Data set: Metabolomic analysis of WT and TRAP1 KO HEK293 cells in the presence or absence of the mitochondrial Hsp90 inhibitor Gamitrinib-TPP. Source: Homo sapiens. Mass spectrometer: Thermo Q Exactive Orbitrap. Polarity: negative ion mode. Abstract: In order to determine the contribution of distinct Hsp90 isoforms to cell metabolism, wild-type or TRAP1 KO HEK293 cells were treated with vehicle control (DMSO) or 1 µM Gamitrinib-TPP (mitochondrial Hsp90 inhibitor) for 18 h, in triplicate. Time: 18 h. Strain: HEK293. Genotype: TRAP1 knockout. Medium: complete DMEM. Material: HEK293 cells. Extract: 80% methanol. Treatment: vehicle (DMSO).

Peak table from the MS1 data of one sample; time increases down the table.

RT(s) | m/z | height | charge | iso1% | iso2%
808 | 315.958 | 1.0e5 | - | - | -
808 | 393.045 | 7.7e4 | - | - | -
808 | 384.957 | 3.7e4 | - | - | -
809 | 210.008 | 3.0e5 | - | - | -
809 | 235.992 | 1.5e5 | - | - | -
809 | 394.931 | 1.4e5 | - | - | -
809 | 319.044 | 9.2e4 | - | - | -
809 | 313.969 | 8.3e4 | - | - | -
809 | 535.038 | 5.0e4 | - | - | -
809 | 472.909 | 4.4e4 | - | - | -
809 | 205.035 | 3.2e4 | - | - | -
811 | 587.033 | 5.7e4 | - | - | -
811 | 685.016 | 4.8e4 | - | - | -
811 | 349.054 | 4.4e4 | - | - | -
811 | 219.176 | 2.5e4 | - | - | -
812 | 427.026 | 1.1e5 | 1 | 24 | -
812 | 311.470 | 7.0e4 | 2 | 44 | -
812 | 701.952 | 3.0e4 | - | - | -
813 | 246.968 | 1.0e5 | - | - | -
813 | 124.004 | 9.8e4 | - | - | -
813 | 723.935 | 8.7e4 | - | - | -
813 | 166.975 | 7.5e4 | - | - | -
813 | 454.977 | 7.4e4 | - | - | -
813 | 745.916 | 6.0e4 | - | - | -
813 | 589.981 | 5.5e4 | - | - | -
813 | 281.464 | 4.9e4 | - | - | -
813 | 436.802 | 4.2e4 | - | - | -
813 | 643.031 | 3.5e4 | - | - | -
813 | 519.053 | 3.5e4 | - | - | -
813 | 498.940 | 3.4e4 | - | - | -
813 | 252.993 | 3.3e4 | - | - | -
813 | 315.966 | 3.2e4 | - | - | -
813 | 574.938 | 3.1e4 | - | - | -
813 | 362.051 | 2.8e4 | - | - | -
813 | 214.981 | 2.8e4 | - | - | -
815 | 603.969 | 2.4e5 | 1 | 14 | -
815 | 252.491 | 2.4e5 | - | - | -
815 | 287.995 | 1.1e5 | - | - | -
815 | 378.981 | 8.4e4 | - | - | -
815 | 647.935 | 8.2e4 | - | - | -
815 | 294.485 | 7.4e4 | - | - | -
815 | 476.958 | 6.5e4 | - | - | -
815 | 496.933 | 6.4e4 | - | - | -
815 | 395.846 | 4.6e4 | - | - | -
815 | 324.946 | 4.5e4 | - | - | -
815 | 398.955 | 3.9e4 | - | - | -
815 | 514.780 | 3.8e4 | - | - | -
815 | 609.967 | 3.7e4 | - | - | -
815 | 167.046 | 2.6e4 | - | - | -
816 | 312.464 | 1.1e5 | - | - | -
816 | 476.933 | 8.1e4 | - | - | -
816 | 454.813 | 7.9e4 | - | - | -
816 | 301.475 | 7.3e4 | - | - | -
816 | 472.822 | 4.7e4 | - | - | -
816 | 641.923 | 3.3e4 | - | - | -
816 | 316.026 | 2.6e4 | - | - | -
817 | 587.982 | 3.0e5 | 1 | 28 | -
817 | 416.966 | 2.7e5 | 1 | 12 | -
817 | 337.000 | 1.7e5 | - | - | -
817 | 165.019 | 1.7e5 | - | - | -
817 | 182.997 | 1.3e5 | - | - | -
817 | 264.474 | 1.0e5 | - | - | -
817 | 583.969 | 7.9e4 | - | - | -
817 | 565.958 | 7.3e4 | - | - | -
817 | 341.026 | 5.3e4 | - | - | -
817 | 645.928 | 3.9e4 | - | - | -
817 | 237.902 | 3.6e4 | - | - | -
817 | 543.945 | 3.3e4 | - | - | -
817 | 271.931 | 2.6e4 | - | - | -
818 | 332.891 | 2.7e5 | 1 | 11 | -
818 | 296.870 | 2.0e5 | - | - | -
818 | 256.910 | 1.4e5 | - | - | -
818 | 410.867 | 1.4e5 | - | - | -
818 | 174.993 | 6.1e4 | - | - | -
818 | 414.977 | 5.9e4 | - | - | -
818 | 452.824 | 5.6e4 | - | - | -
818 | 225.985 | 4.2e4 | - | - | -
818 | 329.951 | 2.9e4 | - | - | -
818 | 488.846 | 2.6e4 | - | - | -
820 | 272.924 | 2.1e5 | - | - | -
820 | 255.913 | 2.0e5 | - | - | -
820 | 280.910 | 8.1e4 | - | - | -
820 | 358.887 | 7.5e4 | - | - | -
820 | 146.010 | 6.2e4 | - | - | -
820 | 470.834 | 5.9e4 | - | - | -
820 | 549.953 | 5.4e4 | - | - | -
820 | 508.996 | 2.7e4 | - | - | -
820 | 117.031 | 2.6e4 | - | - | -
820 | 134.025 | 2.5e4 | - | - | -
820 | 119.039 | 2.5e4 | - | - | -
820 | 432.988 | 2.4e4 | - | - | -
821 | 434.814 | 1.3e5 | 1 | 21 | -
821 | 274.873 | 8.3e4 | - | - | -
821 | 542.928 | 6.1e4 | - | - | -
821 | 163.025 | 3.4e4 | - | - | -
821 | 357.071 | 3.2e4 | - | - | -
821 | 220.887 | 2.5e4 | - | - | -
821 | 352.850 | 2.5e4 | - | - | -
822 | 392.858 | 2.9e5 | 1 | 16 | -
822 | 315.880 | 2.2e5 | 1 | 20 | -
822 | 256.918 | 8.5e4 | - | - | -
822 | 558.952 | 4.3e4 | - | - | -
822 | 347.919 | 4.2e4 | - | - | -
822 | 308.979 | 3.6e4 | - | - | -
822 | 297.153 | 3.4e4 | - | - | -
822 | 767.899 | 3.0e4 | - | - | -
824 | 480.972 | 1.6e5 | 1 | 16 | -
824 | 316.877 | 1.4e5 | - | - | -
824 | 500.973 | 9.1e4 | - | - | -
824 | 512.791 | 4.0e4 | - | - | -
824 | 244.001 | 3.7e4 | - | - | -
824 | 424.977 | 3.4e4 | - | - | -
824 | 129.970 | 2.9e4 | - | - | -
825 | 260.910 | 5.8e4 | - | - | -
825 | 139.938 | 5.4e4 | - | - | -
825 | 669.918 | 4.5e4 | - | - | -
825 | 164.952 | 3.6e4 | - | - | -
826 | 104.035 | 3.5e4 | - | - | -
826 | 164.957 | 2.9e4 | - | - | -
828 | 147.020 | 7.8e4 | - | - | -
828 | 356.899 | 7.8e4 | - | - | -
828 | 156.936 | 5.0e4 | - | - | -
828 | 175.043 | 2.7e4 | - | - | -
829 | 273.013 | 1.7e5 | - | - | -
829 | 275.089 | 1.7e5 | - | - | -
829 | 350.901 | 1.2e5 | - | - | -
829 | 742.079 | 6.6e4 | - | - | -
829 | 136.965 | 6.0e4 | - | - | -
829 | 184.062 | 3.5e4 | - | - | -
829 | 199.947 | 3.1e4 | - | - | -
830 | 358.870 | 5.1e4 | - | - | -
830 | 176.033 | 3.7e4 | - | - | -
832 | 332.980 | 2.5e5 | - | - | -
832 | 278.921 | 8.4e4 | - | - | -
832 | 396.854 | 8.3e4 | - | - | -
832 | 176.020 | 6.6e4 | - | - | -
832 | 338.887 | 5.4e4 | - | - | -
832 | 296.959 | 3.4e4 | - | - | -
832 | 516.813 | 3.4e4 | - | - | -
832 | 351.080 | 2.9e4 | - | - | -
832 | 161.036 | 2.5e4 | - | - | -
833 | 336.888 | 2.8e5 | - | - | -
833 | 254.928 | 7.4e4 | - | - | -
833 | 158.010 | 6.2e4 | - | - | -
833 | 410.957 | 3.6e4 | - | - | -
833 | 200.955 | 3.1e4 | - | - | -
833 | 159.103 | 2.5e4 | - | - | -
834 | 408.879 | 2.6e5 | 1 | 21 | -
834 | 426.890 | 2.5e5 | 1 | 23 | -
834 | 390.869 | 2.4e5 | - | - | -
834 | 372.858 | 8.7e4 | - | - | -
834 | 486.857 | 7.4e4 | - | - | -
834 | 307.151 | 5.4e4 | - | - | -
834 | 504.867 | 5.3e4 | - | - | -
834 | 468.846 | 4.5e4 | - | - | -
834 | 272.020 | 4.3e4 | - | - | -
835 | 313.891 | 1.7e5 | - | - | -
835 | 202.072 | 4.8e4 | - | - | -
835 | 154.982 | 3.2e4 | - | - | -
837 | 228.052 | 5.6e4 | - | - | -
837 | 261.073 | 5.3e4 | - | - | -
837 | 91.030 | 4.1e4 | - | - | -
837 | 113.061 | 3.6e4 | - | - | -
837 | 478.828 | 3.4e4 | - | - | -
837 | 418.891 | 2.8e4 | - | - | -
837 | 155.035 | 2.6e4 | - | - | -
837 | 183.103 | 2.5e4 | - | - | -
837 | 111.031 | 2.5e4 | - | - | -
838 | 294.881 | 1.1e5 | - | - | -
838 | 369.977 | 9.8e4 | - | - | -
838 | 314.888 | 9.3e4 | - | - | -
839 | 176.944 | 2.3e5 | - | - | -
839 | 331.901 | 1.8e5 | - | - | -
839 | 349.978 | 7.9e4 | - | - | -
839 | 184.938 | 4.3e4 | - | - | -
839 | 429.943 | 3.6e4 | - | - | -
839 | 149.061 | 2.8e4 | - | - | -
839 | 416.865 | 2.8e4 | - | - | -
839 | 138.988 | 2.4e4 | - | - | -
841 | 254.921 | 2.4e5 | - | - | -
841 | 235.913 | 1.8e5 | 1 | 21 | -
841 | 236.911 | 1.2e5 | - | - | -
841 | 176.951 | 9.7e4 | - | - | -
841 | 247.066 | 6.7e4 | - | - | -
841 | 391.868 | 5.7e4 | - | - | -
841 | 195.992 | 4.0e4 | - | - | -
841 | 127.077 | 3.3e4 | - | - | -
841 | 173.046 | 3.2e4 | - | - | -
841 | 293.982 | 2.7e4 | - | - | -
842 | 402.011 | 3.0e5 | 1 | 12 | -
842 | 342.929 | 4.5e4 | - | - | -
842 | 98.044 | 3.4e4 | - | - | -
842 | 124.052 | 2.6e4 | - | - | -
842 | 152.047 | 2.6e4 | - | - | -
843 | 119.025 | 4.7e4 | - | - | -
843 | 91.030 | 4.3e4 | - | - | -
843 | 265.148 | 4.1e4 | - | - | -
843 | 202.943 | 2.8e4 | - | - | -
843 | 299.002 | 2.8e4 | - | - | -
843 | 263.963 | 2.4e4 | - | - | -
845 | 190.036 | 1.4e5 | - | - | -
845 | 731.114 | 1.1e5 | - | - | -
845 | 206.031 | 6.3e4 | - | - | -
845 | 753.099 | 5.8e4 | - | - | -
845 | 307.080 | 5.5e4 | - | - | -
845 | 339.200 | 4.1e4 | - | - | -
845 | 126.905 | 3.4e4 | - | - | -
845 | 829.095 | 3.1e4 | - | - | -
845 | 649.107 | 2.8e4 | - | - | -
845 | 775.081 | 2.6e4 | - | - | -
845 | 128.040 | 2.5e4 | - | - | -
845 | 129.970 | 2.5e4 | - | - | -
846 | 633.133 | 3.0e5 | 1 | 29 | 10
846 | 270.935 | 1.9e5 | - | - | -
846 | 95.976 | 1.7e5 | - | - | -
846 | 306.067 | 1.5e5 | 2 | 35 | -
846 | 709.132 | 1.4e5 | 1 | 26 | -
846 | 269.942 | 1.2e5 | - | - | -
846 | 655.115 | 9.3e4 | - | - | -
846 | 317.099 | 8.0e4 | - | - | -
846 | 325.184 | 7.3e4 | - | - | -
846 | 350.910 | 4.2e4 | - | - | -
846 | 110.940 | 3.9e4 | - | - | -
847 | 311.169 | 7.2e4 | - | - | -
847 | 166.975 | 4.3e4 | - | - | -
847 | 259.013 | 3.3e4 | - | - | -
847 | 162.031 | 2.5e4 | - | - | -
849 | 174.041 | 2.5e5 | - | - | -
849 | 154.975 | 9.5e4 | - | - | -
849 | 282.963 | 8.4e4 | - | - | -
849 | 325.072 | 5.2e4 | - | - | -
849 | 677.100 | 3.8e4 | - | - | -
849 | 163.025 | 3.1e4 | - | - | -
849 | 292.892 | 3.0e4 | - | - | -
849 | 232.953 | 2.8e4 | - | - | -
849 | 192.023 | 2.7e4 | - | - | -
850 | 366.937 | 2.4e5 | 1 | 11 | -
850 | 332.899 | 1.2e5 | - | - | -
850 | 418.918 | 9.0e4 | - | - | -
850 | 444.915 | 7.9e4 | - | - | -
850 | 358.952 | 5.1e4 | - | - | -
850 | 149.009 | 4.7e4 | - | - | -
850 | 436.929 | 4.6e4 | - | - | -
850 | 203.056 | 3.5e4 | - | - | -
850 | 304.945 | 3.4e4 | - | - | -
850 | 410.880 | 3.0e4 | - | - | -
850 | 229.954 | 2.6e4 | - | - | -
850 | 84.009 | 2.4e4 | - | - | -
851 | 288.960 | 2.5e5 | - | - | -
851 | 244.953 | 2.1e5 | - | - | -
851 | 287.963 | 6.1e4 | - | - | -
851 | 324.919 | 6.0e4 | - | - | -
851 | 302.011 | 4.7e4 | - | - | -
851 | 261.008 | 3.3e4 | - | - | -
851 | 306.908 | 3.2e4 | - | - | -
851 | 402.896 | 2.8e4 | - | - | -
851 | 117.031 | 2.8e4 | - | - | -
851 | 292.946 | 2.6e4 | - | - | -
852 | 365.941 | 5.7e4 | - | - | -
852 | 332.021 | 3.3e4 | - | - | -
852 | 264.960 | 2.7e4 | - | - | -
852 | 179.976 | 2.5e4 | - | - | -
854 | 118.999 | 4.1e4 | - | - | -
854 | 304.919 | 3.6e4 | - | - | -
854 | 538.110 | 3.2e4 | - | - | -
854 | 119.039 | 3.0e4 | - | - | -
854 | 372.883 | 2.8e4 | - | - | -
854 | 164.036 | 2.5e4 | - | - | -
855 | 182.046 | 2.6e4 | - | - | -
855 | 102.031 | 2.5e4 | - | - | -
855 | 233.924 | 2.4e4 | - | - | -
856 | 206.968 | 5.6e4 | - | - | -
856 | 209.030 | 3.2e4 | - | - | -
856 | 335.903 | 2.8e4 | - | - | -
858 | 219.563 | 1.4e5 | 2 | 20 | -
858 | 175.061 | 2.4e4 | - | - | -
859 | 162.956 | 9.0e4 | - | - | -
859 | 588.078 | 7.0e4 | - | - | -
859 | 294.906 | 5.9e4 | - | - | -
860 | 303.102 | 9.5e4 | - | - | -
860 | 479.038 | 5.9e4 | - | - | -
860 | 467.006 | 4.7e4 | - | - | -
860 | 525.100 | 3.5e4 | - | - | -
860 | 136.008 | 3.3e4 | - | - | -
860 | 380.869 | 3.2e4 | - | - | -
860 | 159.041 | 2.7e4 | - | - | -
860 | 168.043 | 2.5e4 | - | - | -
860 | 118.970 | 2.5e4 | - | - | -
860 | 226.036 | 2.4e4 | - | - | -
862 | 276.895 | 1.2e5 | - | - | -
862 | 210.932 | 1.1e5 | - | - | -
862 | 400.067 | 1.0e5 | - | - | -
862 | 539.005 | 8.8e4 | - | - | -
862 | 385.066 | 6.1e4 | - | - | -
862 | 502.984 | 5.9e4 | - | - | -
862 | 520.994 | 4.8e4 | - | - | -
862 | 164.952 | 4.6e4 | - | - | -
862 | 543.002 | 4.2e4 | - | - | -
862 | 381.061 | 3.6e4 | - | - | -
862 | 205.072 | 3.6e4 | - | - | -
862 | 557.017 | 3.3e4 | - | - | -
862 | 489.029 | 3.2e4 | - | - | -
862 | 76.970 | 3.2e4 | - | - | -
862 | 555.028 | 2.9e4 | - | - | -
863 | 325.065 | 2.6e5 | 1 | 12 | -
863 | 298.932 | 2.0e5 | - | - | -
863 | 320.914 | 5.8e4 | - | - | -
863 | 75.773 | 5.4e4 | - | - | -
863 | 238.911 | 5.1e4 | - | - | -
863 | 364.961 | 4.9e4 | - | - | -
863 | 141.011 | 4.0e4 | - | - | -
863 | 156.013 | 2.7e4 | - | - | -
863 | 156.925 | 2.6e4 | - | - | -
863 | 128.031 | 2.6e4 | - | - | -
863 | 418.837 | 2.5e4 | - | - | -
863 | 160.062 | 2.4e4 | - | - | -
864 | 423.043 | 1.4e5 | - | - | -
864 | 521.020 | 5.7e4 | - | - | -
864 | 467.047 | 4.4e4 | - | - | -
864 | 338.898 | 2.6e4 | - | - | -
866 | 303.107 | 3.6e4 | - | - | -
866 | 145.087 | 3.5e4 | - | - | -
866 | 276.950 | 3.3e4 | - | - | -
866 | 347.048 | 3.1e4 | - | - | -
866 | 258.921 | 3.0e4 | - | - | -
866 | 95.980 | 2.4e4 | - | - | -
867 | 208.935 | 2.5e5 | - | - | -
867 | 380.935 | 4.8e4 | - | - | -
867 | 243.062 | 3.7e4 | - | - | -
867 | 370.869 | 3.5e4 | - | - | -
867 | 334.928 | 3.4e4 | - | - | -
867 | 159.103 | 2.9e4 | - | - | -
867 | 418.891 | 2.7e4 | - | - | -
868 | 165.041 | 3.1e4 | - | - | -
868 | 286.912 | 2.9e4 | - | - | -
869 | 282.958 | 1.2e5 | - | - | -
869 | 145.062 | 6.0e4 | - | - | -
869 | 271.057 | 3.5e4 | - | - | -
869 | 292.946 | 3.1e4 | - | - | -
869 | 480.829 | 3.1e4 | - | - | -
869 | 359.050 | 2.8e4 | - | - | -
869 | 353.005 | 2.7e4 | - | - | -
869 | 209.934 | 2.6e4 | - | - | -
869 | 360.935 | 2.5e4 | - | - | -
871 | 283.055 | 4.2e4 | - | - | -
871 | 234.976 | 2.4e4 | - | - | -
872 | 289.068 | 1.4e5 | - | - | -
872 | 155.009 | 3.5e4 | - | - | -
872 | 278.932 | 3.5e4 | - | - | -
872 | 216.013 | 3.1e4 | - | - | -
873 | 229.047 | 2.8e5 | - | - | -
873 | 205.035 | 2.2e5 | - | - | -
873 | 471.066 | 2.2e5 | 1 | 16 | -
873 | 262.954 | 1.5e5 | - | - | -
873 | 170.977 | 3.9e4 | - | - | -
873 | 345.034 | 3.1e4 | - | - | -
873 | 89.991 | 3.1e4 | - | - | -
875 | 359.041 | 4.0e4 | - | - | -
876 | 358.860 | 7.6e4 | - | - | -
876 | 260.883 | 4.0e4 | - | - | -
876 | 264.951 | 3.1e4 | - | - | -
876 | 203.056 | 3.0e4 | - | - | -
877 | 226.942 | 2.6e5 | - | - | -
877 | 288.950 | 2.3e5 | - | - | -
877 | 228.921 | 7.3e4 | - | - | -
877 | 287.954 | 6.0e4 | - | - | -
877 | 345.025 | 5.9e4 | - | - | -
877 | 400.907 | 5.2e4 | - | - | -
877 | 387.035 | 4.4e4 | - | - | -
877 | 320.904 | 4.1e4 | - | - | -
877 | 138.980 | 3.4e4 | - | - | -
877 | 323.930 | 3.4e4 | - | - | -
877 | 96.966 | 3.1e4 | - | - | -
877 | 289.949 | 3.0e4 | - | - | -
877 | 246.957 | 3.0e4 | - | - | -
877 | 342.886 | 2.5e4 | - | - | -
879 | 336.878 | 1.0e5 | - | - | -
879 | 314.896 | 9.8e4 | - | - | -
879 | 366.927 | 6.3e4 | - | - | -
879 | 384.886 | 3.6e4 | - | - | -
879 | 294.896 | 2.6e4 | - | - | -
879 | 96.935 | 2.5e4 | - | - | -
880 | 245.952 | 5.1e4 | - | - | -
880 | 232.893 | 3.2e4 | - | - | -
881 | 322.930 | 2.7e5 | - | - | -
881 | 271.925 | 2.5e5 | - | - | -
881 | 330.892 | 2.3e5 | - | - | -
881 | 272.922 | 2.3e5 | - | - | -
881 | 175.937 | 1.9e5 | - | - | -
881 | 200.945 | 1.7e5 | - | - | -
881 | 176.933 | 1.4e5 | - | - | -
881 | 334.958 | 1.3e5 | - | - | -
881 | 253.915 | 1.3e5 | - | - | -
881 | 426.879 | 1.1e5 | 1 | 25 | -
881 | 186.965 | 7.8e4 | - | - | -
881 | 158.010 | 7.2e4 | - | - | -
881 | 156.936 | 6.4e4 | - | - | -
881 | 324.909 | 6.2e4 | - | - | -
881 | 282.953 | 4.6e4 | - | - | -
881 | 210.972 | 4.5e4 | - | - | -
